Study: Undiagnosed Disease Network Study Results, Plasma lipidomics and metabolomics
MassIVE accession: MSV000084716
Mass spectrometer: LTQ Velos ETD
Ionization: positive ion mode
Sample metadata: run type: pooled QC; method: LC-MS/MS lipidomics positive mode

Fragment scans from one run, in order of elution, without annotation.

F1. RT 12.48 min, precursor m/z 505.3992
m/z 93.8811 (I 17) m/z 102.0675 (I 28) m/z 104.9748 (I 16) m/z 128.9531 (I 67) m/z 133.0858 (I 100) m/z 177.1121 (I 62) m/z 184.8890 (I 35) m/z 206.8022 (I 16) m/z 249.1658 (I 23) m/z 296.1206 (I 72) m/z 322.8995 (I 17) m/z 329.2418 (I 37) m/z 371.1635 (I 41) m/z 465.4207 (I 22)

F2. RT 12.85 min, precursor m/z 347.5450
m/z 235.1216 (I 4) m/z 291.1600 (I 100) m/z 292.1273 (I 7) m/z 329.2903 (I 5)

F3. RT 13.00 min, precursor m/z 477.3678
m/z 128.9533 (I 100) m/z 139.9157 (I 8) m/z 164.9204 (I 27) m/z 249.0081 (I 7) m/z 267.2840 (I 7) m/z 281.2758 (I 6) m/z 301.2148 (I 10) m/z 343.1342 (I 11) m/z 357.1470 (I 22) m/z 363.0908 (I 8) m/z 383.3956 (I 7) m/z 411.1867 (I 7)

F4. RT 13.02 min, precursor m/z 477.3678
m/z 128.9490 (I 23) m/z 227.1354 (I 7) m/z 301.2304 (I 18) m/z 307.0404 (I 9) m/z 319.2419 (I 8) m/z 357.2355 (I 10) m/z 370.3850 (I 8) m/z 392.1054 (I 13) m/z 393.1477 (I 15) m/z 395.2263 (I 8) m/z 408.9424 (I 9) m/z 417.2900 (I 9) m/z 418.2093 (I 10) m/z 419.1386 (I 31) m/z 421.1272 (I 11) m/z 434.2852 (I 8) m/z 435.1276 (I 11) m/z 441.5054 (I 19) m/z 442.2604 (I 13) m/z 459.2802 (I 100) m/z 460.3139 (I 74) m/z 469.1034 (I 26)

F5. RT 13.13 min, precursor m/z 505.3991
m/z 329.3264 (I 4) m/z 371.0507 (I 3) m/z 447.1445 (I 9) m/z 461.0193 (I 4) m/z 487.3680 (I 11) m/z 488.3653 (I 7) m/z 496.8268 (I 100) m/z 497.4333 (I 51)

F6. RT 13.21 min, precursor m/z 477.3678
m/z 128.9697 (I 56) m/z 301.2030 (I 12) m/z 307.2828 (I 18) m/z 333.1858 (I 19) m/z 341.0929 (I 20) m/z 351.1421 (I 12) m/z 357.1505 (I 29) m/z 391.0086 (I 40) m/z 392.8316 (I 34) m/z 395.0241 (I 35) m/z 403.6690 (I 16) m/z 409.3583 (I 14) m/z 417.1508 (I 86) m/z 418.0232 (I 23) m/z 419.1788 (I 100) m/z 433.0278 (I 17) m/z 433.8448 (I 16) m/z 437.0205 (I 13) m/z 441.3918 (I 25) m/z 459.2432 (I 71) m/z 460.3840 (I 94) m/z 468.8258 (I 53)

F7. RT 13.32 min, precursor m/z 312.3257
m/z 83.0331 (I 9) m/z 110.0938 (I 18) m/z 123.1367 (I 11) m/z 129.0460 (I 12) m/z 141.0576 (I 24) m/z 142.1291 (I 31) m/z 153.9641 (I 40) m/z 210.0040 (I 23) m/z 227.1015 (I 30) m/z 239.2168 (I 11) m/z 241.1852 (I 13) m/z 252.2549 (I 55) m/z 254.2698 (I 23) m/z 255.2577 (I 9) m/z 266.2341 (I 8) m/z 276.3468 (I 14) m/z 277.2577 (I 21) m/z 280.0804 (I 24) m/z 284.1481 (I 13) m/z 285.1692 (I 44) m/z 294.2388 (I 100) m/z 295.2253 (I 80)

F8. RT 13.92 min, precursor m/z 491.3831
m/z 93.1191 (I 26) m/z 128.9536 (I 100) m/z 130.1662 (I 25) m/z 133.0854 (I 51) m/z 140.8873 (I 21) m/z 155.8826 (I 22) m/z 164.9204 (I 47) m/z 177.1104 (I 32) m/z 200.1500 (I 24) m/z 208.1951 (I 23) m/z 215.8295 (I 19) m/z 230.8039 (I 21) m/z 357.1482 (I 70) m/z 371.1584 (I 79) m/z 448.6729 (I 29) m/z 482.8010 (I 24)

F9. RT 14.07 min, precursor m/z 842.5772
m/z 184.1446 (I 15) m/z 263.2182 (I 12) m/z 335.9467 (I 9) m/z 599.6882 (I 8) m/z 625.4671 (I 10) m/z 679.2805 (I 24) m/z 704.9956 (I 13) m/z 722.6969 (I 8) m/z 738.7517 (I 12) m/z 741.3885 (I 13) m/z 757.5775 (I 100) m/z 758.2905 (I 12) m/z 760.6070 (I 18) m/z 780.3769 (I 10) m/z 782.8549 (I 27) m/z 783.7573 (I 17) m/z 784.6042 (I 18) m/z 798.2298 (I 9) m/z 810.5859 (I 11) m/z 817.5328 (I 14) m/z 824.6396 (I 43) m/z 825.6017 (I 13)

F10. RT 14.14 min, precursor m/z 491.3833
m/z 342.1239 (I 6) m/z 357.2892 (I 5) m/z 371.2023 (I 6) m/z 407.2473 (I 5) m/z 408.9954 (I 4) m/z 431.1253 (I 5) m/z 432.0355 (I 5) m/z 433.2968 (I 15) m/z 447.2801 (I 4) m/z 473.5658 (I 24) m/z 480.1789 (I 4) m/z 482.9192 (I 100) m/z 483.5527 (I 20)

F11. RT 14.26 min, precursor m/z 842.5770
m/z 326.2798 (I 23) m/z 471.2732 (I 26) m/z 508.2955 (I 35) m/z 537.9142 (I 35) m/z 605.6958 (I 33) m/z 624.2949 (I 28) m/z 645.4663 (I 32) m/z 706.0920 (I 27) m/z 713.7076 (I 43) m/z 715.0916 (I 60) m/z 736.2920 (I 40) m/z 757.5251 (I 88) m/z 760.2811 (I 53) m/z 782.6154 (I 93) m/z 783.5601 (I 46) m/z 784.2678 (I 39) m/z 785.1552 (I 39) m/z 806.7068 (I 96) m/z 810.8739 (I 32) m/z 824.4418 (I 100) m/z 825.3896 (I 39) m/z 837.1155 (I 31)

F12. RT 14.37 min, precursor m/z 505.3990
m/z 329.1691 (I 4) m/z 370.9899 (I 4) m/z 423.1927 (I 3) m/z 445.2362 (I 5) m/z 447.2066 (I 8) m/z 487.3759 (I 13) m/z 488.3116 (I 8) m/z 496.7854 (I 100) m/z 497.4500 (I 40) m/z 499.0561 (I 4)

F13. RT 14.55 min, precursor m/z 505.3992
m/z 329.3588 (I 6) m/z 447.1954 (I 6) m/z 487.5260 (I 11) m/z 488.4281 (I 4) m/z 496.8575 (I 100) m/z 497.5203 (I 32)

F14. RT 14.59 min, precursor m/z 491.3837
m/z 132.9907 (I 6) m/z 231.2656 (I 5) m/z 239.1824 (I 11) m/z 285.1320 (I 4) m/z 357.3089 (I 6) m/z 371.2276 (I 5) m/z 406.0481 (I 3) m/z 409.2859 (I 11) m/z 426.8785 (I 3) m/z 431.2002 (I 9) m/z 433.1671 (I 13) m/z 447.0332 (I 6) m/z 466.4068 (I 9) m/z 473.4980 (I 19) m/z 480.9404 (I 3) m/z 483.0814 (I 100) m/z 483.8543 (I 5)

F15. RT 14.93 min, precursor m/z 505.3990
m/z 329.3197 (I 5) m/z 362.3920 (I 5) m/z 364.4401 (I 3) m/z 371.1985 (I 6) m/z 446.0395 (I 3) m/z 447.0835 (I 5) m/z 487.2971 (I 4) m/z 496.8647 (I 100) m/z 497.5182 (I 25)

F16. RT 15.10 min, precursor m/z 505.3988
m/z 329.3476 (I 7) m/z 355.8534 (I 4) m/z 423.4148 (I 4) m/z 429.2108 (I 5) m/z 445.3310 (I 7) m/z 447.3327 (I 7) m/z 449.1550 (I 3) m/z 487.3382 (I 7) m/z 488.3102 (I 10) m/z 496.8130 (I 100) m/z 497.4428 (I 18)

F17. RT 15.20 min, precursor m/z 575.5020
m/z 121.0259 (I 9) m/z 123.0416 (I 12) m/z 133.0591 (I 12) m/z 135.0449 (I 12) m/z 137.0743 (I 15) m/z 147.0350 (I 11) m/z 149.1637 (I 17) m/z 161.0581 (I 15) m/z 163.0751 (I 21) m/z 175.1045 (I 19) m/z 177.0823 (I 12) m/z 189.1156 (I 9) m/z 221.1635 (I 9) m/z 239.1537 (I 64) m/z 245.1783 (I 25) m/z 263.1842 (I 96) m/z 301.2227 (I 9) m/z 313.2350 (I 10) m/z 319.2136 (I 100) m/z 501.4755 (I 28) m/z 519.4810 (I 10) m/z 575.5081 (I 96)

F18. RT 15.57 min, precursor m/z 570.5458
m/z 121.1539 (I 5) m/z 123.0717 (I 6) m/z 135.0965 (I 8) m/z 137.0658 (I 4) m/z 149.0712 (I 5) m/z 151.1665 (I 4) m/z 163.1036 (I 4) m/z 172.1807 (I 3) m/z 207.2181 (I 4) m/z 225.1678 (I 42) m/z 254.2533 (I 20) m/z 271.3258 (I 7) m/z 272.2702 (I 100) m/z 328.3306 (I 16) m/z 458.2945 (I 5) m/z 496.5990 (I 11) m/z 513.2133 (I 6) m/z 514.2630 (I 37) m/z 553.4297 (I 3) m/z 570.5474 (I 82)

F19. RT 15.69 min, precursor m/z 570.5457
m/z 121.1616 (I 4) m/z 123.0822 (I 6) m/z 135.0464 (I 13) m/z 137.1324 (I 5) m/z 149.1048 (I 5) m/z 151.0875 (I 4) m/z 153.1008 (I 4) m/z 163.1566 (I 4) m/z 172.1727 (I 3) m/z 207.2465 (I 5) m/z 225.1769 (I 45) m/z 254.2825 (I 21) m/z 271.2938 (I 8) m/z 272.2895 (I 100) m/z 328.3300 (I 15) m/z 496.5245 (I 11) m/z 514.3224 (I 7)

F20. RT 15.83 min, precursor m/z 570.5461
m/z 121.1516 (I 5) m/z 123.1017 (I 5) m/z 135.0326 (I 9) m/z 137.0967 (I 5) m/z 149.1210 (I 5) m/z 151.1499 (I 4) m/z 158.1780 (I 3) m/z 163.1043 (I 3) m/z 207.1944 (I 4) m/z 225.1926 (I 43) m/z 254.2770 (I 20) m/z 271.3161 (I 8) m/z 272.2983 (I 100) m/z 328.3220 (I 13) m/z 496.5648 (I 11) m/z 514.5615 (I 3)

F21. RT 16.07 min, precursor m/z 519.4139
m/z 262.3249 (I 5) m/z 263.2385 (I 9) m/z 266.2155 (I 6) m/z 272.7051 (I 4) m/z 317.1269 (I 8) m/z 384.2537 (I 8) m/z 392.1947 (I 5) m/z 393.2793 (I 22) m/z 399.8885 (I 12) m/z 429.3474 (I 5) m/z 431.3111 (I 5) m/z 460.3192 (I 6) m/z 461.4162 (I 9) m/z 474.3823 (I 4) m/z 477.1928 (I 4) m/z 479.2622 (I 5) m/z 485.9713 (I 5) m/z 489.4757 (I 4) m/z 500.5612 (I 6) m/z 501.6044 (I 100) m/z 509.9269 (I 7) m/z 510.9732 (I 18)

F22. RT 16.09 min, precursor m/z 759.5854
m/z 183.9857 (I 62) m/z 430.1328 (I 12) m/z 461.8555 (I 22) m/z 466.2369 (I 55) m/z 502.3711 (I 16) m/z 523.3231 (I 24) m/z 564.4047 (I 9) m/z 570.6194 (I 13) m/z 574.6653 (I 20) m/z 576.4612 (I 100) m/z 619.9870 (I 26) m/z 621.0666 (I 32) m/z 635.4946 (I 18) m/z 677.4971 (I 14) m/z 699.2181 (I 17) m/z 700.4638 (I 39) m/z 701.5527 (I 19) m/z 715.6594 (I 29) m/z 723.7540 (I 32) m/z 730.9537 (I 24) m/z 741.7529 (I 32) m/z 742.6614 (I 11)

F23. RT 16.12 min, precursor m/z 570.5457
m/z 121.0340 (I 4) m/z 123.0524 (I 6) m/z 135.0258 (I 9) m/z 137.0384 (I 6) m/z 149.0586 (I 5) m/z 151.0753 (I 4) m/z 158.2046 (I 4) m/z 163.1033 (I 3) m/z 172.1468 (I 3) m/z 207.1296 (I 5) m/z 225.1335 (I 50) m/z 254.2371 (I 21) m/z 271.2693 (I 9) m/z 272.2338 (I 100) m/z 328.3737 (I 13) m/z 496.4872 (I 14)

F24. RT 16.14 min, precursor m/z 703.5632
m/z 184.0103 (I 100) m/z 185.0126 (I 20) m/z 186.0083 (I 4) m/z 684.5134 (I 10) m/z 685.5614 (I 5)

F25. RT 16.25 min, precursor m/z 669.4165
m/z 115.8806 (I 6) m/z 117.9097 (I 5) m/z 129.9592 (I 6) m/z 133.0854 (I 9) m/z 141.0334 (I 6) m/z 207.0579 (I 6) m/z 210.1046 (I 6) m/z 327.8958 (I 6) m/z 335.3969 (I 6) m/z 344.9542 (I 7) m/z 425.0696 (I 5) m/z 441.1053 (I 6) m/z 469.9827 (I 6) m/z 499.2390 (I 100) m/z 500.2416 (I 23) m/z 519.6624 (I 5) m/z 534.6818 (I 7) m/z 555.3010 (I 86) m/z 556.3044 (I 26) m/z 611.3610 (I 25) m/z 612.3736 (I 11)

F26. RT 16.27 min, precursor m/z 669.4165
m/z 544.6376 (I 5) m/z 545.6036 (I 11) m/z 587.3495 (I 3) m/z 609.4760 (I 3) m/z 610.4713 (I 5) m/z 611.4764 (I 100) m/z 617.4196 (I 3) m/z 628.8440 (I 4) m/z 651.6573 (I 4)

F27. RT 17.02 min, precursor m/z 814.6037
m/z 631.4497 (I 11) m/z 755.4741 (I 79) m/z 756.5700 (I 100)

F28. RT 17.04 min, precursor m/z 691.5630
m/z 184.0187 (I 100) m/z 185.0265 (I 30) m/z 186.0087 (I 10) m/z 672.5987 (I 3) m/z 673.6171 (I 10)

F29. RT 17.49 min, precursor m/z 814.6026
m/z 104.1063 (I 6) m/z 124.9994 (I 4) m/z 184.0734 (I 100) m/z 185.0782 (I 4) m/z 221.0143 (I 3) m/z 348.8723 (I 3) m/z 422.8861 (I 4) m/z 438.7244 (I 3) m/z 447.1334 (I 4) m/z 502.3273 (I 27) m/z 503.3338 (I 12) m/z 504.3426 (I 7) m/z 505.3477 (I 5) m/z 526.3289 (I 7) m/z 527.3456 (I 4) m/z 814.6024 (I 11)

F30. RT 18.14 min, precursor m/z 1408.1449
m/z 686.5881 (I 3) m/z 703.6359 (I 86) m/z 704.5486 (I 100) m/z 705.5105 (I 20) m/z 717.5580 (I 4) m/z 718.5945 (I 4) m/z 886.6935 (I 49) m/z 887.6394 (I 71) m/z 888.5880 (I 19)
